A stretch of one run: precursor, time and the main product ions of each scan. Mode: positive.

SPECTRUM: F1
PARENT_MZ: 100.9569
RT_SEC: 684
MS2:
[58.0284,3]
[59.0316,3]
[59.0601,100]
[60.0441,12]
$$$$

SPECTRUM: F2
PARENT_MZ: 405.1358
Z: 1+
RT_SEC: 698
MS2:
[115.9637,100]
[128.0002,11]
[131.0003,4]
[133.9743,10]
[139.9882,3]
[140.0000,8]
[143.0004,7]
[145.0153,18]
[155.0356,5]
[155.9953,6]
[173.0472,4]
[181.0523,6]
[211.0986,6]
[213.9317,11]
$$$$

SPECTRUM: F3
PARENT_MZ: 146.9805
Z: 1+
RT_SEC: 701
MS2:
[64.9274,100]
[79.0544,8]
[91.0545,3]
[95.0495,3]
[105.0702,2]
[105.9542,15]
[106.0654,3]
[123.9649,10]
[124.0154,2]
[132.0688,3]
$$$$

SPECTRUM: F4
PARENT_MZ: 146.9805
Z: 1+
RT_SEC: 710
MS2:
[64.9273,100]
[79.0543,8]
[91.0544,2]
[95.0493,3]
[105.0701,2]
[105.9541,15]
[123.9648,10]
[124.0153,3]
[132.0687,3]
$$$$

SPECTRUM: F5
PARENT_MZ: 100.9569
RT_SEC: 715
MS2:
[58.0285,4]
[59.0320,3]
[59.0601,100]
[60.0440,11]
$$$$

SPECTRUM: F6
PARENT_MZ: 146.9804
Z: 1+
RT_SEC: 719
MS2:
[64.9269,100]
[79.0538,7]
[91.0538,3]
[95.0488,3]
[105.0694,3]
[105.9534,15]
[106.0648,2]
[123.9639,10]
[124.0146,2]
[132.0679,3]
$$$$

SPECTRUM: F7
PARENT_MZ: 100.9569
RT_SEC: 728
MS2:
[58.0287,3]
[59.0605,100]
[60.0445,13]
[70.0368,5]
$$$$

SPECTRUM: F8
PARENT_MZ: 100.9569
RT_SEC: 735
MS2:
[58.0286,3]
[59.0602,100]
[59.9301,2]
[60.0442,12]
$$$$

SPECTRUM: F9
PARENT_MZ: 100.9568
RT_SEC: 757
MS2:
[58.0286,6]
[59.0321,3]
[59.0602,100]
[60.0442,12]
$$$$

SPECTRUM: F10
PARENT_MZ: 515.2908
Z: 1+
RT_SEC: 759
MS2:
[72.0807,3]
[97.1012,6]
[135.0441,49]
[200.0707,19]
[201.0549,7]
[212.0712,4]
[294.1860,3]
[296.1649,100]
[322.1804,8]
[416.2216,3]
[444.2170,16]
$$$$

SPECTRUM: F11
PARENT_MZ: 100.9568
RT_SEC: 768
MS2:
[58.0286,3]
[58.0649,2]
[59.0600,100]
[60.0441,12]
$$$$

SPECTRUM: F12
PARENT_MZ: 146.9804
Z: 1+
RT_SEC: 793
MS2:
[64.9273,100]
[79.0544,4]
[105.9541,15]
[123.9648,9]
$$$$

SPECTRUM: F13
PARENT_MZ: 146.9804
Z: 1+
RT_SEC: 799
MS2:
[64.9270,100]
[79.0539,4]
[105.9535,15]
[123.9641,10]
$$$$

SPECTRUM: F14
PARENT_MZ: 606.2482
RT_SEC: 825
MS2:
[441.1685,4]
[445.2044,5]
[473.1998,55]
[474.2077,14]
[475.2165,7]
[487.2117,4]
[501.2321,3]
[505.2247,4]
[519.2340,5]
[531.2064,3]
[533.2219,12]
[546.2280,10]
[547.2367,100]
[606.2501,10]
$$$$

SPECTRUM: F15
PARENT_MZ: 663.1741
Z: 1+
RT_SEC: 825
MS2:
[439.2029,6]
[473.0932,6]
[475.1428,65]
[495.2652,16]
[501.1208,9]
[502.1277,8]
[503.1378,36]
[518.1654,6]
[530.1215,30]
[531.1295,9]
[546.1555,16]
[547.1578,9]
[575.1564,20]
[603.1533,100]
$$$$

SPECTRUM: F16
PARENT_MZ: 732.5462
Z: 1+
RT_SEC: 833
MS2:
[87.0448,11]
[89.0607,100]
[133.0877,48]
[177.1144,4]
[184.0761,30]
[204.8352,4]
[480.1929,4]
$$$$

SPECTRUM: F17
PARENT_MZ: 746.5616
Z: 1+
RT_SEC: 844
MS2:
[87.0450,13]
[89.0607,100]
[133.0877,44]
[177.1150,5]
[277.1836,2]
$$$$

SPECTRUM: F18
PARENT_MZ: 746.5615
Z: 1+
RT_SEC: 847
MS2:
[87.0450,13]
[89.0607,100]
[131.0720,2]
[133.0877,44]
[177.1149,5]
$$$$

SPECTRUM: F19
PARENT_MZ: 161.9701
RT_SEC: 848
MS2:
[64.9949,16]
[73.0285,39]
[127.0187,100]
[146.0968,27]
[147.0876,44]
[147.1049,22]
$$$$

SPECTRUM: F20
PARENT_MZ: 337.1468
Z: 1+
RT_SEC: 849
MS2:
[132.9951,51]
[142.9796,54]
[144.9950,46]
[153.0003,17]
[156.9950,59]
[159.0108,89]
[168.9953,31]
[171.0109,52]
[172.9904,54]
[176.9852,100]
[183.0113,20]
[187.0063,40]
[191.0008,99]
[205.0164,20]
$$$$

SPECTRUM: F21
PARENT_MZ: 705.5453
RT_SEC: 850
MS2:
[87.0451,13]
[89.0609,100]
[90.0642,17]
[91.0649,12]
[126.9883,5]
[133.0880,42]
[134.0914,17]
[135.0932,9]
[146.9162,6]
[556.8979,5]
$$$$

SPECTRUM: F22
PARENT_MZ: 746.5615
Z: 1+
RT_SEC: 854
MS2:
[87.0450,13]
[89.0607,100]
[131.0720,2]
[133.0876,45]
[177.1149,5]
$$$$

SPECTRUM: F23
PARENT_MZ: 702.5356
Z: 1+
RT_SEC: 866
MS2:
[86.0975,2]
[87.0451,11]
[89.0607,100]
[131.0719,2]
[133.0878,47]
[177.1150,4]
[184.0762,30]
$$$$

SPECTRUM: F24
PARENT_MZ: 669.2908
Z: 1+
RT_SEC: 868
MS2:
[84.9212,5]
[539.2651,100]
[564.2499,6]
[567.2607,26]
[581.2806,11]
[599.2845,11]
$$$$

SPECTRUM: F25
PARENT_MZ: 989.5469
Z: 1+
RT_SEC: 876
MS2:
[115.1538,3]
[347.0958,6]
[405.1354,8]
[519.2919,27]
[549.2683,8]
[681.3439,100]
[681.4642,3]
[711.3190,27]
[827.4926,24]
[989.5394,77]
$$$$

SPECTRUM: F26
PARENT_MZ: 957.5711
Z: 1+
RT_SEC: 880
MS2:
[157.8350,4]
[344.2039,4]
[383.3428,4]
[500.1793,6]
[557.1979,12]
[558.1976,54]
[559.1988,100]
[560.2001,68]
[572.2075,6]
[632.2337,6]
[633.2293,5]
[643.0150,5]
[854.0253,5]
$$$$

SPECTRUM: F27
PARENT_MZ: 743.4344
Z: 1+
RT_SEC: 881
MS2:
[93.0707,6]
[95.0861,5]
[121.1020,5]
[147.1182,5]
[192.9234,4]
[216.0529,4]
[281.7780,5]
[303.1611,5]
[335.2610,5]
[465.2166,100]
[519.3006,51]
[743.4443,57]
$$$$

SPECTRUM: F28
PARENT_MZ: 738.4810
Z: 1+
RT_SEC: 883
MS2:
[91.0553,31]
[93.0710,64]
[95.0867,44]
[105.0712,27]
[107.0869,28]
[119.0871,25]
[121.1028,25]
[147.1189,55]
[161.1347,26]
[171.1195,39]
[207.1411,29]
[281.1797,31]
[335.2632,100]
[541.3970,37]
$$$$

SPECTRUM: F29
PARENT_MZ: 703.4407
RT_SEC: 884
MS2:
[81.0345,11]
[81.0708,12]
[87.0452,10]
[89.0607,100]
[90.0642,12]
[91.0553,10]
[93.0710,18]
[95.0867,17]
[105.0710,9]
[107.0870,8]
[119.0873,8]
[133.0877,46]
[147.1190,12]
[335.2622,13]
$$$$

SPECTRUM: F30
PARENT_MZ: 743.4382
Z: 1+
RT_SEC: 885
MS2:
[85.0294,4]
[93.0710,4]
[95.0868,4]
[97.0296,4]
[147.1189,3]
[171.1194,3]
[243.0878,7]
[247.1344,10]
[281.1800,4]
[335.2631,6]
[465.2164,100]
[519.3008,83]
[581.3888,5]
[743.4441,83]
$$$$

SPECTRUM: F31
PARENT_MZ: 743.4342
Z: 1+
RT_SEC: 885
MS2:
[85.0299,4]
[93.0716,4]
[95.0874,3]
[97.0302,3]
[147.1199,3]
[243.0895,6]
[247.1361,10]
[281.1815,3]
[303.1639,3]
[335.2654,6]
[465.1396,5]
[465.2199,100]
[519.3039,69]
[581.3940,5]
$$$$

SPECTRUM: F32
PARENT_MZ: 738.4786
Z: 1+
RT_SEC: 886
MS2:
[91.0553,47]
[93.0710,82]
[95.0867,50]
[105.0712,40]
[107.0869,34]
[119.0871,29]
[121.1028,26]
[147.1189,80]
[161.1347,37]
[171.1194,58]
[207.1410,34]
[281.1795,67]
[335.2631,100]
[541.3968,39]
$$$$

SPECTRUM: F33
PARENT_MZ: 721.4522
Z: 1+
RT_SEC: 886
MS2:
[91.0553,54]
[93.0710,100]
[95.0503,26]
[95.0866,55]
[105.0711,45]
[107.0868,38]
[119.0870,37]
[133.1030,30]
[147.1189,79]
[161.1346,32]
[171.1194,54]
[207.1411,27]
[281.1793,40]
[335.2630,76]
$$$$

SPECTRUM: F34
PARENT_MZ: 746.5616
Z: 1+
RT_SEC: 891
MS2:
[87.0450,14]
[89.0607,100]
[131.0725,2]
[133.0876,51]
[177.1149,4]
[195.0031,3]
$$$$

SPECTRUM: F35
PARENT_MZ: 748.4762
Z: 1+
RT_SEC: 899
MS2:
[95.0873,6]
[111.0462,12]
[137.0625,69]
[147.1198,6]
[203.1837,16]
[231.1796,28]
[249.1903,29]
[277.1486,6]
[277.1861,100]
[295.1972,19]
[313.2810,21]
[320.2289,10]
[351.2239,7]
[589.4597,13]
$$$$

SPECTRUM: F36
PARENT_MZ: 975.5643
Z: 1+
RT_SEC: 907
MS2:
[120.9938,2]
[172.8976,3]
[242.0281,3]
[340.6641,4]
[347.0937,7]
[371.4176,4]
[405.1377,11]
[519.2922,15]
[535.2885,18]
[681.3440,58]
[697.3394,75]
[813.5098,29]
[975.5633,100]
$$$$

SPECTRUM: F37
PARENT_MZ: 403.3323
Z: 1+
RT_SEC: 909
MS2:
[93.0701,2]
[105.0336,12]
[147.0918,4]
[148.0762,100]
[165.1033,5]
[176.0079,2]
[274.9142,2]
[281.2975,10]
[282.2815,4]
$$$$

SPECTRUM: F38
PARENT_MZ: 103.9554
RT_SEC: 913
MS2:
[58.0648,31]
[60.0805,100]
[60.9575,6]
[62.9287,45]
$$$$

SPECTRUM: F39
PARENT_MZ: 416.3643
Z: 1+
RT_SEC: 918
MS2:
[122.0723,2]
[150.0673,24]
[151.0751,100]
[152.0828,9]
[164.0830,4]
[177.0909,2]
[191.1064,23]
[416.3646,3]
$$$$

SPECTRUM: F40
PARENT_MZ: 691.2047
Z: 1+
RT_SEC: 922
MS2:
[111.8541,5]
[475.1424,88]
[502.1267,8]
[503.1365,64]
[529.1162,12]
[530.1197,52]
[531.1329,27]
[543.0496,5]
[543.1324,30]
[552.6179,6]
[557.1485,8]
[603.1912,25]
[631.1843,100]
[659.1727,5]
$$$$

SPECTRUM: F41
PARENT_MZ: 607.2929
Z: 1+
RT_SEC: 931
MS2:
[431.1877,2]
[447.2179,4]
[460.2246,8]
[461.2328,7]
[473.2320,3]
[487.2434,2]
[519.2393,2]
[533.2541,94]
[534.2595,3]
[535.2699,45]
[607.2916,100]
$$$$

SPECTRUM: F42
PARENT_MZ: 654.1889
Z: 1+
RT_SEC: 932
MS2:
[494.1521,32]
[504.2474,9]
[520.1324,3]
[521.1360,18]
[522.1374,6]
[522.2563,7]
[537.1704,6]
[548.2383,4]
[565.2442,12]
[566.2476,100]
[594.1678,62]
[608.2568,2]
$$$$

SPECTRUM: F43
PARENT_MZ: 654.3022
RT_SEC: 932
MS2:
[283.2625,3]
[494.1517,20]
[503.2425,2]
[504.2462,11]
[521.1363,11]
[522.1409,4]
[522.2576,8]
[537.1707,3]
[548.2356,3]
[565.2435,13]
[566.2472,100]
[594.1678,44]
[608.2556,2]
$$$$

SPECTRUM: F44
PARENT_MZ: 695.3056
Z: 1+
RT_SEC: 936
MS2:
[507.2388,47]
[516.2139,7]
[517.2223,9]
[535.2717,16]
[579.2642,33]
[589.2428,23]
[590.2560,8]
[593.2775,21]
[606.2493,20]
[607.2854,18]
[608.2982,100]
[621.2697,9]
[635.2862,29]
[649.2626,8]
$$$$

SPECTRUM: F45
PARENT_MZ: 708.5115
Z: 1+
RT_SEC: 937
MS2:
[383.1505,5]
[439.2129,26]
[495.1886,5]
[495.2766,100]
[551.3401,34]
[607.4052,5]
[708.5096,12]
$$$$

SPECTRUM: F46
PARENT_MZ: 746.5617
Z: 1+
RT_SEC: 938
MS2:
[87.0451,10]
[89.0607,100]
[117.0916,2]
[133.0877,37]
[177.1139,3]
$$$$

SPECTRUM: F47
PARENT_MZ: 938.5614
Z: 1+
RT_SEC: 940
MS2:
[110.0042,2]
[132.0097,2]
[149.0592,6]
[163.1115,8]
[181.0499,8]
[209.1175,47]
[219.1749,13]
[237.1125,100]
[265.1796,5]
[293.1747,10]
[351.1770,4]
[405.1384,4]
[682.3406,6]
[778.1592,4]
$$$$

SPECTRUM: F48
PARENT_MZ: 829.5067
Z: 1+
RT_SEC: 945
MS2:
[243.0831,12]
[332.1915,11]
[333.1994,11]
[465.2081,14]
[505.2400,11]
[519.2916,100]
[520.2960,19]
[521.2975,24]
[551.2794,21]
[703.3999,23]
[743.4323,37]
[783.4633,39]
[811.4858,15]
[829.5020,42]
$$$$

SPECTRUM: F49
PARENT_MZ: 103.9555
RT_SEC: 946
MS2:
[58.0649,31]
[59.0728,5]
[60.0805,100]
[62.9288,44]
$$$$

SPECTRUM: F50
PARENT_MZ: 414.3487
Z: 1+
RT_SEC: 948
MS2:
[69.0696,4]
[81.0697,3]
[95.0850,5]
[97.1010,3]
[122.0720,3]
[138.0682,3]
[150.0675,21]
[151.0752,100]
[152.0813,10]
[164.0835,3]
[165.0910,5]
[177.0909,6]
[191.1067,22]
[205.1219,3]
$$$$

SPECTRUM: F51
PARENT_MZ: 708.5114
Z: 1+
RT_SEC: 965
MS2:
[89.0606,5]
[133.0873,2]
[383.1464,6]
[439.2101,29]
[495.1485,2]
[495.1880,3]
[495.2727,100]
[551.3362,34]
[607.4008,6]
[708.5047,10]
$$$$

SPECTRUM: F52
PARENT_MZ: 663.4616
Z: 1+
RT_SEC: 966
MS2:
[123.8877,2]
[317.3666,3]
[327.0789,6]
[383.1408,19]
[439.2027,51]
[462.7329,3]
[495.2649,100]
[551.3288,10]
[638.1035,3]
[663.4638,96]
$$$$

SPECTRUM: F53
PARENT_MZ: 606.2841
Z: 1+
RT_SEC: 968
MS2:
[459.2168,100]
[460.2247,10]
[461.2326,9]
[473.2320,3]
[487.2448,4]
[505.2576,6]
[519.2386,32]
[531.2379,7]
[546.2613,10]
[547.2695,81]
[563.2645,4]
[574.2568,9]
[591.2598,9]
[606.2829,17]
$$$$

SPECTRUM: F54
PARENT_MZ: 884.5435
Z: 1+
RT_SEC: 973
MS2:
[473.1973,25]
[474.2054,18]
[475.2133,5]
[506.2312,8]
[517.2234,13]
[530.2303,6]
[533.2184,46]
[534.2269,7]
[545.2184,100]
[546.2264,9]
[547.2339,62]
[574.2208,8]
[605.2399,48]
[606.2477,34]
$$$$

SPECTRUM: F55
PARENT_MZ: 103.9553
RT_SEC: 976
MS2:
[58.0652,23]
[59.0731,7]
[60.0809,100]
[62.9292,19]
$$$$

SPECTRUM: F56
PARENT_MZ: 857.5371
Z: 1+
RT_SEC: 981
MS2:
[136.8891,4]
[268.0052,6]
[309.6760,7]
[361.2384,30]
[481.2098,15]
[519.2963,63]
[571.4688,6]
[579.3173,66]
[759.4343,28]
[857.5419,100]
$$$$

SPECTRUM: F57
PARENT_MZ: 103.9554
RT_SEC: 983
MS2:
[58.0650,23]
[60.0805,100]
[62.9287,14]
[90.8991,3]
$$$$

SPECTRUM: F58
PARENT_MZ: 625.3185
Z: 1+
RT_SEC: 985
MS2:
[87.1029,6]
[169.8210,7]
[291.7281,5]
[509.2339,6]
[537.2634,8]
[563.2916,34]
[564.2930,8]
[565.2974,100]
[596.2851,6]
[625.3170,98]
$$$$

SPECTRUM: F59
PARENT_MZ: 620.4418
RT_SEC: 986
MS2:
[459.2178,100]
[460.2258,13]
[461.2332,9]
[473.2325,4]
[487.2167,8]
[488.2545,3]
[501.2282,4]
[519.2398,54]
[533.2576,5]
[545.2546,6]
[560.2770,11]
[561.2854,76]
[588.2723,15]
[605.2754,9]
$$$$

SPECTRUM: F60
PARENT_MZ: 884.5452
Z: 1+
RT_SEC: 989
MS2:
[473.1973,26]
[474.2049,18]
[500.2191,5]
[506.2308,8]
[517.2233,13]
[530.2296,6]
[533.2181,48]
[534.2264,7]
[545.2183,100]
[546.2263,9]
[547.2339,62]
[574.2206,8]
[605.2397,52]
[606.2474,34]
$$$$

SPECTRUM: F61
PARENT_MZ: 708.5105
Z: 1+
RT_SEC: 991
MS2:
[89.0607,17]
[133.0878,10]
[383.1476,6]
[439.2102,28]
[495.1879,3]
[495.2731,100]
[551.3368,35]
[607.4017,7]
[708.5040,7]
$$$$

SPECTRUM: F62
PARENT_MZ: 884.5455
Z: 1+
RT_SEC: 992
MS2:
[473.1973,25]
[474.2056,17]
[475.2133,4]
[506.2313,9]
[517.2233,12]
[530.2313,5]
[533.2184,44]
[534.2258,8]
[545.2184,100]
[546.2263,8]
[547.2338,62]
[574.2208,8]
[605.2397,51]
[606.2477,34]
$$$$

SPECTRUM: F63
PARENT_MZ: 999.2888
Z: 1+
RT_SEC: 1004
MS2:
[149.0446,38]
[225.0427,33]
[268.9778,29]
[281.0508,31]
[285.0097,100]
[286.0097,48]
[299.0617,68]
[300.0621,38]
[341.0169,32]
[342.0175,19]
[355.0692,74]
[356.0688,48]
[359.0283,93]
[360.0291,38]
$$$$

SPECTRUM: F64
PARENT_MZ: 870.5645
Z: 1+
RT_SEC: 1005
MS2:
[459.2181,63]
[460.2252,27]
[492.2528,22]
[505.2236,9]
[516.2531,9]
[519.2391,68]
[520.2471,13]
[531.2391,79]
[532.2479,8]
[533.2544,94]
[560.2416,14]
[577.2451,10]
[591.2598,46]
[592.2676,100]
$$$$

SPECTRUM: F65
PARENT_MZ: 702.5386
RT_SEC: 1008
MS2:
[87.0455,13]
[89.0544,14]
[89.0613,100]
[91.0591,13]
[133.0885,46]
[167.0589,7]
[177.1160,7]
[223.0689,11]
[225.0481,9]
[268.9847,6]
[285.0162,21]
[299.0686,24]
[355.0775,22]
[359.0359,27]
$$$$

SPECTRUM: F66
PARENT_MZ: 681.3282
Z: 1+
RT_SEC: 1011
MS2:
[439.2038,3]
[440.2045,3]
[495.2660,8]
[496.2688,16]
[503.2432,39]
[504.2469,7]
[549.2852,36]
[552.3303,5]
[575.2653,11]
[593.2749,100]
[594.2822,3]
[607.2912,8]
[622.3099,3]
[635.2867,8]
$$$$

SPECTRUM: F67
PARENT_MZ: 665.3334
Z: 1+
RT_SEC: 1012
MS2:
[89.0599,8]
[473.2338,7]
[485.2332,7]
[496.2730,5]
[497.2721,11]
[503.2433,4]
[504.2585,4]
[534.6886,4]
[549.2847,8]
[550.2906,11]
[559.2739,100]
[577.2839,4]
[587.2681,21]
[619.2943,8]
$$$$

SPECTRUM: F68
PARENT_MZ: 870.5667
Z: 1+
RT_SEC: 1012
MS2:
[459.2172,62]
[460.2248,28]
[492.2508,22]
[505.2234,9]
[516.2505,8]
[519.2379,73]
[520.2464,16]
[531.2379,88]
[532.2458,14]
[533.2535,81]
[560.2408,11]
[577.2433,11]
[591.2593,45]
[592.2668,100]
$$$$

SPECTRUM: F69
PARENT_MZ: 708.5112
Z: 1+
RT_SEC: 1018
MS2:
[89.0606,6]
[133.0876,4]
[383.1463,5]
[439.2101,29]
[495.2732,100]
[551.3372,36]
[607.4011,5]
[708.5051,16]
$$$$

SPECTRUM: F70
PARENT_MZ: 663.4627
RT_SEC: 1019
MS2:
[103.9655,2]
[136.9956,3]
[319.7595,3]
[327.0776,5]
[383.1405,20]
[403.8013,3]
[439.2032,64]
[495.2656,100]
[500.8507,3]
[551.3292,10]
[663.4643,98]
$$$$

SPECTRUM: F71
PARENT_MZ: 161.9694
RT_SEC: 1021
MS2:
[50.6714,21]
[66.3248,23]
[146.0962,100]
[147.1036,63]
[148.7231,24]
[149.7753,34]
$$$$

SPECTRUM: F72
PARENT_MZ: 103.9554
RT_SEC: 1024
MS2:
[58.0648,21]
[59.0729,5]
[60.0805,100]
[62.9288,16]
$$$$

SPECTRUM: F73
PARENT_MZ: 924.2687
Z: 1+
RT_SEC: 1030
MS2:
[149.0446,27]
[167.0552,11]
[223.0635,21]
[225.0430,30]
[227.0223,8]
[268.9782,30]
[281.0513,28]
[285.0097,100]
[299.0616,69]
[303.0197,11]
[324.9849,9]
[341.0172,32]
[355.0692,83]
[359.0280,84]
$$$$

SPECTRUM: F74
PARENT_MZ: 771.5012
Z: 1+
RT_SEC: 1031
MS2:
[95.0854,4]
[97.0276,5]
[109.1011,5]
[113.0086,4]
[222.0440,6]
[450.0035,8]
[493.2769,65]
[519.2921,100]
[531.8862,8]
[575.0880,7]
[630.0184,7]
[771.4993,54]
$$$$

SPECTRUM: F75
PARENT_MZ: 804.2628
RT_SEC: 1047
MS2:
[93.0522,6]
[424.7177,15]
[521.3065,31]
[522.3116,51]
[523.3230,53]
[524.3265,100]
$$$$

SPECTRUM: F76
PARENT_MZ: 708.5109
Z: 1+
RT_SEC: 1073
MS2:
[383.1470,6]
[439.2104,29]
[495.1471,2]
[495.1885,3]
[495.2734,100]
[496.2772,2]
[497.2802,3]
[551.3373,35]
[607.4006,6]
$$$$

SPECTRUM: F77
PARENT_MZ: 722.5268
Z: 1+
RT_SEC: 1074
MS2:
[89.0607,15]
[133.0870,11]
[439.2094,29]
[453.8163,5]
[495.2733,100]
[551.3363,39]
[588.9427,4]
[722.5172,8]
$$$$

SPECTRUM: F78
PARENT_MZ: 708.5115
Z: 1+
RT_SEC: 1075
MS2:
[383.1473,5]
[439.2105,30]
[495.1471,2]
[495.1884,3]
[495.2734,100]
[496.2770,3]
[497.2802,4]
[551.3373,35]
[607.4005,6]
$$$$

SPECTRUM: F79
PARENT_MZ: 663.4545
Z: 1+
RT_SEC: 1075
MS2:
[327.0780,4]
[383.1408,18]
[439.2032,57]
[495.2655,100]
[551.3279,11]
$$$$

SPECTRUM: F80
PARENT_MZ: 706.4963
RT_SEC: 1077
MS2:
[383.1471,6]
[439.2103,30]
[495.1474,2]
[495.1881,3]
[495.2732,100]
[551.3371,30]
[607.4003,5]
$$$$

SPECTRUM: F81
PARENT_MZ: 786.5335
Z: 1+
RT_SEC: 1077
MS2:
[122.0964,10]
[123.0913,5]
[123.1000,2]
[124.0868,78]
[184.0737,5]
[383.1395,7]
[439.2028,32]
[495.2650,100]
[551.3270,27]
[607.3915,3]
$$$$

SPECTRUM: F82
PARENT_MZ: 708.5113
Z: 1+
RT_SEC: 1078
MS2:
[383.1471,6]
[439.2104,29]
[495.1473,2]
[495.1882,3]
[495.2733,100]
[551.3372,35]
[607.4004,6]
$$$$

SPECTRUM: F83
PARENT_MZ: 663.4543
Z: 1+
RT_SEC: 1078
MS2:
[327.0778,4]
[383.1407,17]
[439.2029,57]
[495.2651,100]
[551.3275,12]
[663.4634,3]
$$$$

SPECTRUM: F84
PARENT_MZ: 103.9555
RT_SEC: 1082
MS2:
[58.0649,28]
[60.0805,100]
[62.9287,11]
$$$$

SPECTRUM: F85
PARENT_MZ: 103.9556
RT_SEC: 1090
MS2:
[58.0653,18]
[59.0730,6]
[60.0809,100]
[62.9291,24]
$$$$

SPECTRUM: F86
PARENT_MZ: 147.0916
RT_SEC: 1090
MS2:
[64.9269,100]
[105.9534,15]
[123.9639,10]
[147.0913,5]
$$$$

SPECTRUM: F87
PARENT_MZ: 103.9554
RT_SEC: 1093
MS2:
[58.0649,19]
[59.0727,5]
[60.0805,100]
[62.9288,81]
$$$$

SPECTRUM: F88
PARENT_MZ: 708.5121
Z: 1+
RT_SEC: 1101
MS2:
[383.1460,5]
[439.2099,27]
[495.1498,2]
[495.1886,3]
[495.2727,100]
[551.3362,33]
[607.3986,6]
[708.5051,7]
$$$$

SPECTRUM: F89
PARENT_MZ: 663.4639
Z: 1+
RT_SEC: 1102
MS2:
[90.9765,3]
[110.8541,1]
[144.8862,1]
[321.1696,1]
[383.1410,6]
[439.2024,21]
[495.2646,35]
[543.3828,2]
[551.3303,5]
[663.4621,100]
$$$$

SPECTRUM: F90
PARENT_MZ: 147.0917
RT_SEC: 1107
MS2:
[64.9269,100]
[105.9534,11]
[123.9640,15]
[147.0914,3]
$$$$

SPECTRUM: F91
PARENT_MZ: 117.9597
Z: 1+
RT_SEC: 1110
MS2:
[58.0649,100]
[59.0727,65]
[59.9300,6]
[76.9326,15]
[94.9432,7]
[115.9638,3]
$$$$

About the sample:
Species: Piper arboreum
Run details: method: Orbitrap ID-X, LC-MS/MS
Study: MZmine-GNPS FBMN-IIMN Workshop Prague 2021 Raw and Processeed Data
